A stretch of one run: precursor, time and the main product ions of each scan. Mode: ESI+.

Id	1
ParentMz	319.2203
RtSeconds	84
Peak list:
162.9741 / 1.00
240.9882 / 0.92
180.9849 / 0.50
198.9985 / 0.14
259.0011 / 0.11
239.0297 / 0.10
256.9200 / 0.10
164.9196 / 0.09
147.9506 / 0.09
319.2179 / 0.09
204.1265 / 0.08
241.0835 / 0.08
272.8920 / 0.08
259.9918 / 0.08
226.9664 / 0.08
163.9775 / 0.07
241.0195 / 0.07
182.9791 / 0.07
143.9807 / 0.07
241.9916 / 0.07
270.9261 / 0.07
298.9096 / 0.07

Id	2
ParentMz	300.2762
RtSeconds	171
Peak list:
300.2780 / 1.00
140.1430 / 0.09
280.0473 / 0.07
257.2499 / 0.07
223.1441 / 0.07
257.9766 / 0.07
222.1472 / 0.06
202.0300 / 0.06
165.0880 / 0.05
144.9924 / 0.05
260.0523 / 0.05
175.9612 / 0.05
212.9145 / 0.05
282.0381 / 0.05
284.0674 / 0.05
221.1269 / 0.05
235.1729 / 0.05
262.1137 / 0.05
265.0024 / 0.05
169.1041 / 0.05
222.9122 / 0.05
298.1834 / 0.05

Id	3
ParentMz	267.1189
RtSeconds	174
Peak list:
267.1205 / 1.00
265.1398 / 0.22
180.9515 / 0.11
135.0896 / 0.09
215.9630 / 0.08
221.1652 / 0.07
204.9599 / 0.07
236.0932 / 0.07
211.0568 / 0.07
251.2042 / 0.07
225.0269 / 0.07
227.0947 / 0.07
250.1470 / 0.06
109.1005 / 0.06
151.1142 / 0.06
161.0670 / 0.06
193.0757 / 0.06
134.9416 / 0.06
154.0126 / 0.06
224.0219 / 0.06
171.9917 / 0.06
224.0576 / 0.06

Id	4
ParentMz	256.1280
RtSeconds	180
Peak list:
256.1289 / 1.00
178.0798 / 0.09
238.1574 / 0.08
179.1117 / 0.07
103.0742 / 0.07
252.7417 / 0.07
254.0962 / 0.07
179.9706 / 0.07
254.1263 / 0.07
206.0045 / 0.07
197.9738 / 0.06
125.0962 / 0.06
175.1016 / 0.06
234.0856 / 0.06
167.0605 / 0.06
181.0750 / 0.06
254.1485 / 0.05
113.9772 / 0.05
131.0786 / 0.05
151.1071 / 0.05
207.1087 / 0.05
141.9979 / 0.05

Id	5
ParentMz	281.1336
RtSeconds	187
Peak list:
281.1368 / 1.00
279.1220 / 0.12
279.1888 / 0.08
223.0947 / 0.06
263.1279 / 0.04
181.1259 / 0.04
194.0775 / 0.04
193.0815 / 0.03
251.1999 / 0.03
249.1882 / 0.03
202.1377 / 0.03
191.1174 / 0.03
135.1153 / 0.02
234.1039 / 0.02
231.1835 / 0.02
165.1265 / 0.02
175.1260 / 0.02
267.0706 / 0.02
162.9744 / 0.02
129.0720 / 0.02
215.0576 / 0.02
249.0532 / 0.02

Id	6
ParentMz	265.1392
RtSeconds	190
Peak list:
265.1414 / 1.00
263.1249 / 0.67
263.1640 / 0.10
186.0771 / 0.09
224.1323 / 0.09
233.1211 / 0.08
195.0333 / 0.08
262.1137 / 0.08
184.0275 / 0.07
170.9519 / 0.07
178.0929 / 0.07
263.2395 / 0.07
112.9848 / 0.06
231.1772 / 0.06
175.0673 / 0.06
101.9497 / 0.06
113.0969 / 0.06
161.0974 / 0.06
175.1120 / 0.06
105.0742 / 0.06
135.0249 / 0.06
157.0235 / 0.06

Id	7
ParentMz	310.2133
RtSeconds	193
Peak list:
310.2145 / 1.00
214.1208 / 0.20
232.1301 / 0.10
225.1495 / 0.09
170.1020 / 0.08
307.6819 / 0.08
120.0777 / 0.07
234.1250 / 0.07
175.1155 / 0.07
230.1253 / 0.07
294.1314 / 0.07
270.0777 / 0.07
271.1418 / 0.07
277.2222 / 0.06
308.2294 / 0.06
171.0795 / 0.06
200.0715 / 0.06
286.0668 / 0.06
301.1016 / 0.06
93.0588 / 0.06
231.0955 / 0.06
267.1386 / 0.06

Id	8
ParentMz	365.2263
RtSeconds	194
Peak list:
365.2289 / 1.00
363.2126 / 0.25
363.1750 / 0.09
363.2558 / 0.07
201.0888 / 0.05
362.7135 / 0.05
185.1359 / 0.05
327.0566 / 0.05
346.1674 / 0.05
229.2291 / 0.05
163.0177 / 0.04
231.0649 / 0.04
299.1116 / 0.04
176.0322 / 0.04
248.0860 / 0.04
184.1704 / 0.04
269.0805 / 0.04
317.6763 / 0.04
317.1550 / 0.04
135.1172 / 0.04
191.0895 / 0.04
204.0862 / 0.04

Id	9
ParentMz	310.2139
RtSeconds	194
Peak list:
310.2164 / 1.00
214.1202 / 0.42
159.1051 / 0.11
194.1640 / 0.08
119.0726 / 0.08
266.0793 / 0.07
281.1660 / 0.07
294.1704 / 0.07
172.1090 / 0.07
215.1417 / 0.07
131.0746 / 0.07
218.1121 / 0.07
97.0971 / 0.06
209.0173 / 0.06
240.1286 / 0.06
175.1355 / 0.06
133.1004 / 0.06
182.0884 / 0.06
206.0469 / 0.06
308.2961 / 0.06
105.0658 / 0.06
158.0975 / 0.06

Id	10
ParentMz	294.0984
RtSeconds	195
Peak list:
214.1204 / 1.00
215.1242 / 0.19
232.1314 / 0.10
192.1343 / 0.04
255.1461 / 0.04
216.1272 / 0.03
193.1429 / 0.03
181.1228 / 0.03
276.0887 / 0.02
277.1721 / 0.02
272.1234 / 0.02

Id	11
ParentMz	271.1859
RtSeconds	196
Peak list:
192.1379 / 1.00
271.1879 / 0.58
229.1210 / 0.38
119.0493 / 0.36
269.1328 / 0.23
193.1411 / 0.23
214.1195 / 0.22
209.1497 / 0.08
260.1193 / 0.08
220.1126 / 0.08
222.0896 / 0.07
255.1612 / 0.07
241.1383 / 0.07
177.0583 / 0.07
250.1091 / 0.07
266.1002 / 0.07
141.1285 / 0.07
135.0756 / 0.06
140.1042 / 0.06
178.9863 / 0.06
215.1126 / 0.06
120.0498 / 0.06

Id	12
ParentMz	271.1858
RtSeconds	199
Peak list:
271.1870 / 1.00
192.1383 / 0.18
269.1369 / 0.08
193.1410 / 0.06
119.0486 / 0.03
124.0763 / 0.03
220.1069 / 0.03
183.0567 / 0.03
229.1253 / 0.03
233.1251 / 0.03
214.1206 / 0.03
225.8249 / 0.03
252.1911 / 0.03
163.1069 / 0.03
195.1472 / 0.03
219.0982 / 0.03
175.0540 / 0.03
127.0717 / 0.03
194.9888 / 0.02
233.8448 / 0.02
109.0652 / 0.02
266.1732 / 0.02

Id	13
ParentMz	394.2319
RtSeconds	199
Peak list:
214.1205 / 1.00
203.1042 / 0.18
215.1226 / 0.11
232.1303 / 0.07
204.1072 / 0.04
394.2297 / 0.03
142.9367 / 0.03
233.1301 / 0.02

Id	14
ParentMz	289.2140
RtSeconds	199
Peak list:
214.1201 / 1.00
192.1381 / 0.16
137.0911 / 0.12
133.1006 / 0.11
257.1866 / 0.10
289.2100 / 0.10
110.1091 / 0.08
197.0816 / 0.08
173.0939 / 0.08
177.1273 / 0.08
274.1883 / 0.08
211.1003 / 0.08
257.1117 / 0.08
255.1996 / 0.07
203.1404 / 0.07
227.1788 / 0.07
232.1259 / 0.07
130.0846 / 0.07
250.9410 / 0.07
159.1179 / 0.07
270.0776 / 0.07
245.2667 / 0.07

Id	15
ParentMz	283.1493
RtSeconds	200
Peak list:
203.1034 / 1.00
283.1503 / 0.38
204.1079 / 0.26
214.1148 / 0.14
221.1148 / 0.12
281.1231 / 0.10
215.1390 / 0.09
125.0993 / 0.09
174.0652 / 0.08
209.1125 / 0.08
281.1853 / 0.08
141.1334 / 0.08
163.1023 / 0.08
136.1210 / 0.07
97.1031 / 0.07
171.1288 / 0.07
265.0411 / 0.07
202.0667 / 0.07
205.1965 / 0.07
215.0806 / 0.06
205.1139 / 0.06
240.9901 / 0.06

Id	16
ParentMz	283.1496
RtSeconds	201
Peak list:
203.1040 / 1.00
283.1503 / 0.93
281.1364 / 0.37
221.1140 / 0.33
204.1046 / 0.28
214.1190 / 0.23
153.1295 / 0.18
163.1143 / 0.17
281.1741 / 0.11
221.0852 / 0.11
215.1456 / 0.10
201.1960 / 0.09
245.1449 / 0.09
155.1161 / 0.09
204.1656 / 0.09
139.0367 / 0.09
226.1328 / 0.09
169.9772 / 0.08
180.9809 / 0.08
273.1640 / 0.08
233.1542 / 0.08
251.2031 / 0.08

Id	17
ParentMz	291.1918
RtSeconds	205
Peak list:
214.1213 / 1.00
215.1243 / 0.25
289.2250 / 0.12
192.1406 / 0.12
273.1825 / 0.11
275.2441 / 0.09
153.0928 / 0.08
214.0575 / 0.08
289.1504 / 0.08
287.1080 / 0.08
180.0105 / 0.07
203.0782 / 0.07
95.0819 / 0.07
143.0853 / 0.07
180.9463 / 0.07
123.0763 / 0.06
147.0777 / 0.06
151.0091 / 0.06
209.1386 / 0.06
291.1919 / 0.06
119.0492 / 0.06
172.1224 / 0.06

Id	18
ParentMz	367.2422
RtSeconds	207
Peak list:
367.2458 / 1.00
365.2286 / 0.14
261.1455 / 0.07
207.1007 / 0.04
319.1483 / 0.03
159.0854 / 0.02
262.1626 / 0.02
275.2036 / 0.02
209.1084 / 0.02
183.0920 / 0.02
235.0977 / 0.02
294.2444 / 0.02
111.0469 / 0.02
209.0811 / 0.02
251.0888 / 0.02
276.2060 / 0.02
363.3667 / 0.02
332.2176 / 0.02
364.7414 / 0.02
152.1070 / 0.02
212.0646 / 0.02
281.0165 / 0.02

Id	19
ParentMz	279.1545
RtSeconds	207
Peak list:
279.1567 / 1.00
203.1049 / 0.36
193.1226 / 0.16
277.1434 / 0.10
277.1771 / 0.10
237.1163 / 0.10
277.2146 / 0.10
212.0762 / 0.08
133.0985 / 0.07
161.1279 / 0.07
105.0742 / 0.07
176.1488 / 0.07
194.0868 / 0.06
203.0187 / 0.06
221.1176 / 0.06
173.0193 / 0.06
214.1224 / 0.06
263.1719 / 0.06
217.9510 / 0.06
218.9394 / 0.06
233.0058 / 0.06
248.9464 / 0.06

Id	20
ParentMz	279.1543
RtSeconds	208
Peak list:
203.1026 / 1.00
193.1226 / 0.56
277.1393 / 0.47
237.1196 / 0.40
277.1689 / 0.35
270.9228 / 0.33
174.0395 / 0.24
221.1164 / 0.23
184.0765 / 0.22
203.0672 / 0.22
238.8544 / 0.22
212.0736 / 0.22
245.1520 / 0.22
252.9161 / 0.22
140.0647 / 0.21
151.0730 / 0.20
216.1187 / 0.20
269.7643 / 0.20
162.0977 / 0.20
100.9986 / 0.19
149.0226 / 0.19
222.1081 / 0.19

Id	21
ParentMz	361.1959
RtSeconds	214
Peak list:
361.1971 / 1.00
359.2195 / 0.18
359.1800 / 0.15
289.9609 / 0.15
353.7105 / 0.12
101.9475 / 0.12
227.1215 / 0.11
212.9258 / 0.10
231.1284 / 0.10
290.8936 / 0.10
268.1964 / 0.10
323.2129 / 0.10
292.0320 / 0.10
298.9291 / 0.10
305.1728 / 0.10
342.1942 / 0.10
348.8833 / 0.10
161.0213 / 0.10
329.0067 / 0.10
191.1444 / 0.09
193.1170 / 0.09
215.1417 / 0.09

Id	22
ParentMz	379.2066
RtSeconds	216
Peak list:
379.2106 / 1.00
236.1373 / 0.35
235.1316 / 0.18
333.1671 / 0.18
377.2236 / 0.16
292.1630 / 0.12
361.1992 / 0.10
221.1295 / 0.08
237.1421 / 0.08
334.1557 / 0.07
193.0855 / 0.07
135.0404 / 0.06
208.1427 / 0.06
108.0945 / 0.06
275.1522 / 0.05
221.1107 / 0.05
377.1869 / 0.05
331.7162 / 0.05
153.1294 / 0.05
207.1315 / 0.05
285.1480 / 0.05
172.0072 / 0.05

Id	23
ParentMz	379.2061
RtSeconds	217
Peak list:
379.2100 / 1.00
236.1378 / 0.29
377.2047 / 0.16
235.1304 / 0.11
377.1895 / 0.10
209.1169 / 0.10
334.1671 / 0.09
292.1639 / 0.09
361.1991 / 0.08
179.0636 / 0.07
333.1655 / 0.07
237.1412 / 0.07
362.2040 / 0.06
350.2383 / 0.05
265.1470 / 0.04
339.8717 / 0.04
247.1310 / 0.04
293.1149 / 0.04
302.1315 / 0.04
356.7043 / 0.04
221.1175 / 0.04
256.8843 / 0.04

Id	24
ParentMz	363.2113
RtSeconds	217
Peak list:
363.2162 / 1.00
361.1972 / 0.57
233.1210 / 0.14
185.1415 / 0.11
161.0923 / 0.10
315.1770 / 0.10
207.1008 / 0.10
206.0928 / 0.10
294.1927 / 0.10
345.2130 / 0.10
160.0783 / 0.09
262.8391 / 0.09
321.9049 / 0.09
254.1704 / 0.08
317.9356 / 0.08
161.0594 / 0.08
185.0982 / 0.08
340.8999 / 0.08
176.1274 / 0.08
299.2221 / 0.08
293.1626 / 0.07
273.1839 / 0.07

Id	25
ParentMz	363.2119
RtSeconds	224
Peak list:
363.2151 / 1.00
361.2001 / 0.17
343.1880 / 0.01
246.9500 / 0.01
285.1354 / 0.01
330.9445 / 0.01
189.1278 / 0.01
343.2564 / 0.01
205.0743 / 0.01
209.0409 / 0.01
202.0840 / 0.01
314.0831 / 0.01
360.2548 / 0.01
194.1284 / 0.01
286.9532 / 0.01
199.1044 / 0.01
232.0650 / 0.01
281.1967 / 0.01
297.1398 / 0.01
216.9062 / 0.01
229.9988 / 0.01
279.1221 / 0.01

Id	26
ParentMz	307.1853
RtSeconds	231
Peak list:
307.1881 / 1.00
305.2093 / 0.29
305.1644 / 0.20
305.1328 / 0.16
107.0870 / 0.14
137.0956 / 0.13
305.1235 / 0.13
257.1798 / 0.11
235.1704 / 0.10
275.2062 / 0.10
187.1617 / 0.08
229.1056 / 0.08
265.1737 / 0.08
182.9919 / 0.08
267.0732 / 0.08
299.1289 / 0.07
139.1071 / 0.07
276.2087 / 0.07
295.1115 / 0.07
176.1114 / 0.07
211.1232 / 0.07
175.0354 / 0.07

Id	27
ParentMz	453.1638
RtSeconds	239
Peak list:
453.1684 / 1.00
451.2244 / 0.11
347.2188 / 0.08
293.0706 / 0.07
191.1420 / 0.07
418.2401 / 0.06
378.8749 / 0.06
227.1158 / 0.06
263.1472 / 0.06
302.9936 / 0.06
354.8723 / 0.06
333.2155 / 0.05
378.2631 / 0.05
372.2292 / 0.05
264.2058 / 0.05
297.8362 / 0.05
376.9288 / 0.05
191.0842 / 0.05
451.2655 / 0.05
169.0031 / 0.04
407.1575 / 0.04
422.8032 / 0.04

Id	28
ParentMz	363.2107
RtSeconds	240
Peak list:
363.2134 / 1.00
361.2003 / 0.28
361.1650 / 0.09
329.2033 / 0.06
339.1491 / 0.06
202.0525 / 0.06
346.2010 / 0.06
251.7961 / 0.06
285.1469 / 0.06
318.2301 / 0.06
132.0875 / 0.06
293.1217 / 0.06
327.2044 / 0.06
331.1984 / 0.06
347.1785 / 0.06
312.0540 / 0.05
332.8849 / 0.05
146.1136 / 0.05
229.1539 / 0.05
187.1101 / 0.05
284.9265 / 0.05
334.9034 / 0.05

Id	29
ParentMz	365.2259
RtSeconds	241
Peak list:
365.2294 / 1.00
363.2136 / 0.43
137.0981 / 0.05
297.8948 / 0.05
281.0262 / 0.05
338.2044 / 0.05
332.9142 / 0.05
348.9062 / 0.05
286.3078 / 0.05
134.1060 / 0.04
263.1700 / 0.04
275.1648 / 0.04
281.1330 / 0.04
175.1094 / 0.04
237.1405 / 0.04
320.1969 / 0.04
283.2025 / 0.04
303.1912 / 0.04
198.0496 / 0.04
227.0139 / 0.04
227.9505 / 0.04
135.0619 / 0.04

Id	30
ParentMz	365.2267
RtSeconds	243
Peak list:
365.2291 / 1.00
363.2133 / 0.51
272.0536 / 0.06
354.0518 / 0.06
309.0729 / 0.06
324.0943 / 0.06
180.1146 / 0.05
318.9409 / 0.05
322.2409 / 0.05
235.1347 / 0.05
279.9962 / 0.05
325.9243 / 0.05
304.9022 / 0.05
333.2013 / 0.05
316.1143 / 0.05
339.9160 / 0.05
310.1586 / 0.05
299.1121 / 0.05
317.0705 / 0.05
291.1998 / 0.04
159.1154 / 0.04
271.9781 / 0.04

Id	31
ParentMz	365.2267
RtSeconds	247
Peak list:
365.2291 / 1.00
363.2151 / 0.11
183.1158 / 0.03
298.1797 / 0.03
166.0559 / 0.03
302.1763 / 0.03
202.0298 / 0.02
320.8986 / 0.02
137.1353 / 0.02
200.1135 / 0.02
266.1016 / 0.02
306.0707 / 0.02
329.2091 / 0.02
193.1476 / 0.02
290.2153 / 0.02
223.0963 / 0.02
173.0844 / 0.02
221.1147 / 0.02
276.1757 / 0.02
303.0557 / 0.02
333.1645 / 0.02
94.9789 / 0.02

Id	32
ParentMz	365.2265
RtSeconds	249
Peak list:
365.2293 / 1.00
363.2151 / 0.23
235.1415 / 0.05
281.1323 / 0.05
232.1011 / 0.04
95.0508 / 0.04
236.1484 / 0.04
203.1490 / 0.04
210.1154 / 0.04
324.6713 / 0.04
215.1040 / 0.04
237.0209 / 0.04
275.1944 / 0.04
256.9737 / 0.03
305.9491 / 0.03
327.1398 / 0.03
299.9215 / 0.03
194.0977 / 0.03
135.0850 / 0.03
251.1649 / 0.03
180.1172 / 0.03
275.1647 / 0.03

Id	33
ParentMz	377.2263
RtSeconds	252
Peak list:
377.2295 / 1.00
375.2119 / 0.33
277.2218 / 0.09
274.0990 / 0.08
235.1582 / 0.07
296.8784 / 0.07
298.9322 / 0.07
330.9736 / 0.07
159.1202 / 0.06
352.9100 / 0.06
225.1432 / 0.06
333.1607 / 0.06
367.8794 / 0.06
357.1815 / 0.06
315.3286 / 0.06
331.1439 / 0.06
152.0771 / 0.06
279.1771 / 0.06
324.9077 / 0.06
338.8814 / 0.06
134.9808 / 0.06
69.0837 / 0.05

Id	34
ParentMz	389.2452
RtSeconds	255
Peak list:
389.2482 / 1.00
387.2128 / 0.16
272.1290 / 0.11
161.9523 / 0.10
372.8400 / 0.09
387.1842 / 0.09
387.3088 / 0.08
267.9295 / 0.08
319.1740 / 0.08
353.3292 / 0.08
161.0493 / 0.07
246.0434 / 0.07
302.9381 / 0.07
346.2196 / 0.07
349.1700 / 0.07
265.1092 / 0.06
269.9369 / 0.06
312.3777 / 0.06
345.9012 / 0.06
362.2326 / 0.06
278.2237 / 0.06
387.2735 / 0.06

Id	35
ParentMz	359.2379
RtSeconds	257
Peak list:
359.2406 / 1.00
357.1989 / 0.01
291.0538 / 0.01
138.0600 / 0.01
101.0634 / 0.01
179.0664 / 0.01
297.9464 / 0.01
218.9982 / 0.01
186.1206 / 0.01
266.0728 / 0.01
288.0937 / 0.01
111.0385 / 0.01
171.0639 / 0.01
284.1581 / 0.01
182.1236 / 0.01
293.0232 / 0.01
341.2347 / 0.01
339.2302 / 0.01
357.1484 / 0.01
225.9926 / 0.01
108.0471 / 0.01
175.1358 / 0.01

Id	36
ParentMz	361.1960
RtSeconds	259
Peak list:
361.1983 / 1.00
359.2416 / 0.76
359.1807 / 0.03

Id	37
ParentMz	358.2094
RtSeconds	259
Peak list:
356.1722 / 1.00
288.9252 / 0.78
355.2847 / 0.69
170.1591 / 0.67
196.0882 / 0.67
155.1113 / 0.65
151.0800 / 0.63
185.1172 / 0.63
217.0702 / 0.60
271.1843 / 0.58
285.9187 / 0.58
305.1524 / 0.58
356.2836 / 0.58
165.0880 / 0.56
319.3818 / 0.56
256.0652 / 0.53
213.2602 / 0.51
263.1297 / 0.51
280.2926 / 0.51
181.1230 / 0.49
289.9173 / 0.49
333.1962 / 0.49

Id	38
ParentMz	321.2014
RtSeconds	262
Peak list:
321.2038 / 1.00
319.1877 / 0.69
171.1185 / 0.10
249.1865 / 0.08
261.2251 / 0.07
271.1680 / 0.07
302.2238 / 0.07
257.2386 / 0.06
129.1578 / 0.06
242.1132 / 0.06
289.1817 / 0.06
135.0748 / 0.06
262.9619 / 0.06
303.2027 / 0.06
314.9440 / 0.05
137.0981 / 0.05
155.1064 / 0.05
217.1171 / 0.05
222.1818 / 0.05
145.0690 / 0.05
246.8184 / 0.05
239.0885 / 0.05

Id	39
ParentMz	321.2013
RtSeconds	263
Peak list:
321.2034 / 1.00
319.1912 / 0.33
273.1858 / 0.06
139.1120 / 0.06
184.1220 / 0.06
290.1853 / 0.05
306.1580 / 0.05
180.9888 / 0.05
261.1850 / 0.05
277.2486 / 0.05
209.1701 / 0.05
210.8979 / 0.04
135.0827 / 0.04
253.1561 / 0.04
249.1848 / 0.04
171.1054 / 0.04
185.1009 / 0.04
289.1485 / 0.04
280.8594 / 0.04
204.1800 / 0.04
204.9800 / 0.04
303.1877 / 0.04

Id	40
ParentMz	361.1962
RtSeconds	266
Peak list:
361.1994 / 1.00
359.2401 / 0.14
359.1849 / 0.03
276.1758 / 0.01
333.2047 / 0.01
334.2025 / 0.01
263.1683 / 0.01
251.2027 / 0.01
313.0886 / 0.01
344.7508 / 0.01
263.1191 / 0.01
222.9061 / 0.01
208.1494 / 0.01
283.0784 / 0.01
356.1181 / 0.01
279.1507 / 0.01
217.1170 / 0.01
301.1359 / 0.01
346.2144 / 0.01

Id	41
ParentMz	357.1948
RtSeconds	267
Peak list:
355.2721 / 1.00
263.1230 / 0.69
345.1907 / 0.63
171.1158 / 0.62
301.1428 / 0.62
157.1306 / 0.59
239.0013 / 0.59
225.7500 / 0.58
220.9374 / 0.56
123.0872 / 0.53
181.1283 / 0.53
259.1221 / 0.52
203.1290 / 0.50
231.8251 / 0.50
299.1119 / 0.50
278.8914 / 0.49
337.2458 / 0.49
152.1190 / 0.47
355.1760 / 0.47
162.9442 / 0.46
183.0163 / 0.46
150.1030 / 0.44

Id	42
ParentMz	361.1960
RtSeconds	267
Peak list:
361.2003 / 1.00
359.2396 / 0.07
333.2043 / 0.01
291.1224 / 0.01
265.1419 / 0.01
263.1170 / 0.01
359.1841 / 0.01
317.1792 / 0.01
276.1754 / 0.01
320.8991 / 0.01
335.2062 / 0.01
185.8954 / 0.01
338.8968 / 0.01

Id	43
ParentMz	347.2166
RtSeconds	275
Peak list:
347.2199 / 1.00
345.2032 / 0.15
214.1304 / 0.02
277.1808 / 0.02
308.9402 / 0.01
218.1332 / 0.01
329.8890 / 0.01
202.1518 / 0.01
299.0985 / 0.01
207.1058 / 0.01
208.9516 / 0.01
278.9151 / 0.01
302.8831 / 0.01
315.0750 / 0.01
219.1367 / 0.01
271.1944 / 0.01
288.1580 / 0.01
272.9574 / 0.01
251.1999 / 0.01
332.8636 / 0.01
335.9026 / 0.01
339.3733 / 0.01

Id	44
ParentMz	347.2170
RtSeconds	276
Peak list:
347.2206 / 1.00
345.2046 / 0.13
320.8993 / 0.02
108.0907 / 0.02
154.0821 / 0.01
248.8994 / 0.01
335.7278 / 0.01
301.7378 / 0.01
246.1625 / 0.01
207.1243 / 0.01
120.0874 / 0.01
275.9085 / 0.01
236.8375 / 0.01
284.8801 / 0.01
257.9865 / 0.01
275.2081 / 0.01
224.0938 / 0.01
277.2259 / 0.01
305.2502 / 0.01
279.8700 / 0.01
327.2267 / 0.01
250.9414 / 0.01

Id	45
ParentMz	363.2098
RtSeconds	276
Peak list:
361.2000 / 1.00
260.9392 / 0.16
291.1560 / 0.16
266.8560 / 0.16
145.0237 / 0.16
170.1334 / 0.16
299.9116 / 0.15
236.1335 / 0.14
276.9542 / 0.14
360.2539 / 0.14
300.8844 / 0.14
340.4083 / 0.14
267.0999 / 0.13
300.1081 / 0.13
265.9594 / 0.12
143.0911 / 0.12
303.2228 / 0.12
313.0963 / 0.12
183.0059 / 0.11
263.1301 / 0.11
322.1663 / 0.11
191.1065 / 0.11

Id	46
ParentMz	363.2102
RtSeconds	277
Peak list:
363.2118 / 1.00
361.1983 / 0.76
274.1555 / 0.12
319.1827 / 0.10
316.0187 / 0.10
131.0899 / 0.09
281.0963 / 0.09
137.1028 / 0.08
154.9800 / 0.08
360.2438 / 0.08
189.0866 / 0.08
276.1689 / 0.08
318.8876 / 0.08
171.0534 / 0.08
253.1783 / 0.08
286.9293 / 0.08
180.9865 / 0.08
185.1362 / 0.08
249.1472 / 0.08
290.2021 / 0.08
137.1354 / 0.08
142.1022 / 0.08

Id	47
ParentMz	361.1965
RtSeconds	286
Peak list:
361.1992 / 1.00
359.1864 / 0.19
276.1695 / 0.12
346.2112 / 0.09
354.2050 / 0.08
359.2420 / 0.08
126.0550 / 0.07
109.0340 / 0.07
217.1198 / 0.07
193.9423 / 0.07
271.1824 / 0.07
305.0791 / 0.06
307.2348 / 0.06
316.1532 / 0.06
315.1553 / 0.06
137.0863 / 0.06
226.9545 / 0.06
291.1174 / 0.06
194.1391 / 0.05
249.1468 / 0.05
284.8795 / 0.05
317.2048 / 0.05

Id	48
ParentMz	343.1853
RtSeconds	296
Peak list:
343.1864 / 1.00
293.2088 / 0.13
125.0960 / 0.13
289.2058 / 0.12
264.1216 / 0.11
185.1171 / 0.08
266.9237 / 0.08
308.2509 / 0.08
203.1261 / 0.08
210.0056 / 0.08
313.1801 / 0.08
341.1779 / 0.08
169.1272 / 0.08
341.1239 / 0.08
254.8562 / 0.08
307.2174 / 0.08
270.1428 / 0.07
323.1093 / 0.07
171.1053 / 0.07
313.9484 / 0.07
276.1975 / 0.07
299.1428 / 0.07

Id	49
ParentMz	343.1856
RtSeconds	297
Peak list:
343.1877 / 1.00
257.2577 / 0.07
341.1833 / 0.07
214.1505 / 0.06
303.1148 / 0.06
275.2053 / 0.06
340.4186 / 0.06
95.0488 / 0.06
180.9569 / 0.06
160.9508 / 0.06
133.0615 / 0.06
189.1275 / 0.06
203.1319 / 0.06
123.1160 / 0.05
143.1051 / 0.05
233.1058 / 0.05
247.1373 / 0.05
215.1361 / 0.05
293.2001 / 0.05
105.0680 / 0.05
230.0618 / 0.05
249.1502 / 0.05

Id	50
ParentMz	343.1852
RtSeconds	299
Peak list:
343.1879 / 1.00
233.1454 / 0.08
263.1312 / 0.07
266.9207 / 0.07
273.9973 / 0.06
122.0957 / 0.06
175.1147 / 0.06
174.1258 / 0.06
323.0882 / 0.06
165.0190 / 0.06
101.0574 / 0.06
272.9375 / 0.06
293.1424 / 0.06
155.0816 / 0.06
145.0235 / 0.06
328.1883 / 0.06
181.1217 / 0.06
261.1544 / 0.06
124.9136 / 0.05
307.1584 / 0.05
293.2027 / 0.05
296.0358 / 0.05

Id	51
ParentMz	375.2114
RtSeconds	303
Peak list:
375.2148 / 1.00
212.1082 / 0.07
335.3121 / 0.07
289.2132 / 0.07
240.1386 / 0.07
348.1561 / 0.06
347.1763 / 0.06
309.2588 / 0.06
280.9051 / 0.06
331.1774 / 0.06
211.0977 / 0.06
147.0827 / 0.05
360.2624 / 0.05
373.1977 / 0.05

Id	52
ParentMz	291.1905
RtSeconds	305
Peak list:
291.1941 / 1.00
289.2191 / 0.39
275.2032 / 0.16
133.1044 / 0.16
160.1322 / 0.15
289.1767 / 0.12
185.1336 / 0.11
289.1441 / 0.11
159.0929 / 0.10
247.1658 / 0.10
252.2072 / 0.09
157.1134 / 0.09
162.9774 / 0.08
176.1514 / 0.08
257.1840 / 0.08
155.1090 / 0.08
273.1711 / 0.08
179.1065 / 0.08
203.1416 / 0.08
231.0594 / 0.08
276.1975 / 0.08
109.0633 / 0.07

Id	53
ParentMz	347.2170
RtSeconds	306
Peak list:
347.2197 / 1.00
345.2035 / 0.12
155.1038 / 0.02
262.1469 / 0.02
313.0920 / 0.01
237.0943 / 0.01
289.9340 / 0.01
198.7952 / 0.01
248.1395 / 0.01
342.2460 / 0.01
344.3554 / 0.01
215.1243 / 0.01
133.0271 / 0.01
239.1059 / 0.01
273.9904 / 0.01
204.0576 / 0.01
254.1259 / 0.01
259.1701 / 0.01
326.1646 / 0.01
265.1414 / 0.01
269.0448 / 0.01
281.1828 / 0.01

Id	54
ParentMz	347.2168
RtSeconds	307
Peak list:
347.2194 / 1.00
345.2039 / 0.30
155.1112 / 0.02
261.1440 / 0.02
247.0916 / 0.02
143.9707 / 0.02
269.1460 / 0.02
325.1618 / 0.01
119.0903 / 0.01
153.0852 / 0.01
263.1256 / 0.01
129.0740 / 0.01
219.2100 / 0.01
193.1282 / 0.01
237.2169 / 0.01
123.0276 / 0.01
217.0729 / 0.01
294.1823 / 0.01
322.9305 / 0.01
217.0377 / 0.01
239.1244 / 0.01
255.1263 / 0.01

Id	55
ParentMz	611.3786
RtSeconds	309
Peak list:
229.0749 / 1.00
325.1700 / 0.96
343.1775 / 0.90
247.0851 / 0.85
211.0645 / 0.72
307.1575 / 0.45
326.1715 / 0.30
479.2684 / 0.24
348.1972 / 0.18
421.2577 / 0.15
383.1787 / 0.14
395.1826 / 0.14
609.4009 / 0.14
243.0920 / 0.13
347.2188 / 0.13
203.0611 / 0.13
344.1852 / 0.13
235.0894 / 0.13
422.1896 / 0.12
275.1210 / 0.12
300.1560 / 0.12
192.0788 / 0.12

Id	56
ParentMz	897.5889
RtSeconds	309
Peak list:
611.3824 / 1.00
325.1695 / 0.83
229.0746 / 0.69
343.1812 / 0.68
612.3811 / 0.61
211.0654 / 0.54
307.1580 / 0.44
247.0846 / 0.34
479.2726 / 0.33
230.0775 / 0.29
383.1740 / 0.25
331.1839 / 0.23
326.1681 / 0.19
308.1599 / 0.18
613.3823 / 0.18
313.1692 / 0.16
344.1796 / 0.13
341.1599 / 0.12
614.3833 / 0.11
593.3619 / 0.10
480.2699 / 0.10
327.1702 / 0.09

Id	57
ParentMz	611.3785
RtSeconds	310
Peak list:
229.0759 / 1.00
343.1790 / 0.58
325.1704 / 0.48
307.1599 / 0.40
211.0637 / 0.31
247.0850 / 0.30
181.0563 / 0.21
347.2179 / 0.20
212.0665 / 0.19
344.1861 / 0.17
383.1714 / 0.15
199.0719 / 0.15
241.0707 / 0.12
270.0974 / 0.12
479.2730 / 0.11
230.0691 / 0.10
295.1618 / 0.09
326.1685 / 0.09
271.1549 / 0.09
366.1856 / 0.09
327.1734 / 0.09
193.0573 / 0.08

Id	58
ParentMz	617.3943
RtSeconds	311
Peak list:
331.1855 / 1.00
333.2023 / 0.57
229.0814 / 0.35
332.1902 / 0.34
347.2205 / 0.24
334.2127 / 0.24
309.2017 / 0.24
188.0762 / 0.22
207.0958 / 0.15
313.1703 / 0.11
287.1612 / 0.11
315.1951 / 0.11
217.0864 / 0.10
257.1161 / 0.09
307.1515 / 0.09
314.1842 / 0.09
331.2449 / 0.09
234.0685 / 0.09
145.0249 / 0.08
218.0861 / 0.08
165.0896 / 0.08
235.0884 / 0.08

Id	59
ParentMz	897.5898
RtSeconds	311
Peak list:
611.3854 / 1.00
325.1667 / 0.79
343.1781 / 0.75
307.1570 / 0.73
229.0737 / 0.69
211.0642 / 0.55
383.1771 / 0.49
247.0843 / 0.48
479.2651 / 0.43
612.3864 / 0.37
331.1869 / 0.25
480.2757 / 0.19
326.1726 / 0.16
613.3845 / 0.14
248.0935 / 0.12
575.3591 / 0.12
344.1840 / 0.12
212.0646 / 0.11
230.0808 / 0.11
233.0695 / 0.11
341.1602 / 0.11
384.1768 / 0.11

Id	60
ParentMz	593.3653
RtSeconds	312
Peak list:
309.2047 / 1.00
207.0988 / 0.29
310.2060 / 0.22
343.1815 / 0.07
149.0928 / 0.06
325.1695 / 0.06
181.0862 / 0.05
247.0852 / 0.04
151.0777 / 0.03
137.0935 / 0.03
326.1746 / 0.03
344.1883 / 0.03
292.2021 / 0.03
221.1120 / 0.03
235.2014 / 0.03
479.2703 / 0.02
211.0654 / 0.02
208.1026 / 0.02
229.0729 / 0.02
291.1799 / 0.02
311.2054 / 0.02

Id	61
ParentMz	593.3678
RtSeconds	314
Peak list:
309.2031 / 1.00
207.1006 / 0.49
310.2054 / 0.21
325.1664 / 0.06
343.1753 / 0.05
208.1027 / 0.05
155.1045 / 0.04
307.1604 / 0.04
149.0877 / 0.04
326.1683 / 0.03
165.0961 / 0.03
275.2239 / 0.03
147.0799 / 0.03
347.2164 / 0.03
292.1992 / 0.03
474.7350 / 0.03
552.1891 / 0.03
417.2228 / 0.03
113.0989 / 0.02
283.1319 / 0.02
350.1748 / 0.02
327.1539 / 0.02

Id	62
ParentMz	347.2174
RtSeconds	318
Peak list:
347.2215 / 1.00
345.2011 / 0.02
265.1375 / 0.01
249.1463 / 0.01
307.1619 / 0.01
247.0891 / 0.01

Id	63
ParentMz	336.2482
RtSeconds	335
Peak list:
206.1150 / 1.00
336.2512 / 0.41
318.2368 / 0.13
207.1199 / 0.10
194.1210 / 0.10
233.1482 / 0.07
188.1080 / 0.07
203.1460 / 0.07
317.7155 / 0.06
225.0955 / 0.06
172.0282 / 0.06
259.9493 / 0.06
296.1725 / 0.06
261.1902 / 0.06
201.0070 / 0.06
222.0926 / 0.06
234.1507 / 0.06
269.8877 / 0.06
307.1371 / 0.05
216.1151 / 0.05
288.1676 / 0.05
305.2112 / 0.05

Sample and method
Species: Cyanobacteria
MS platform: maXis
Preparation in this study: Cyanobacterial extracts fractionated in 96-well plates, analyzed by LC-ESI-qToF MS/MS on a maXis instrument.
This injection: method: LC-ESI-qToF MS/MS, maXis
Title: Cyanobacteria
Accession: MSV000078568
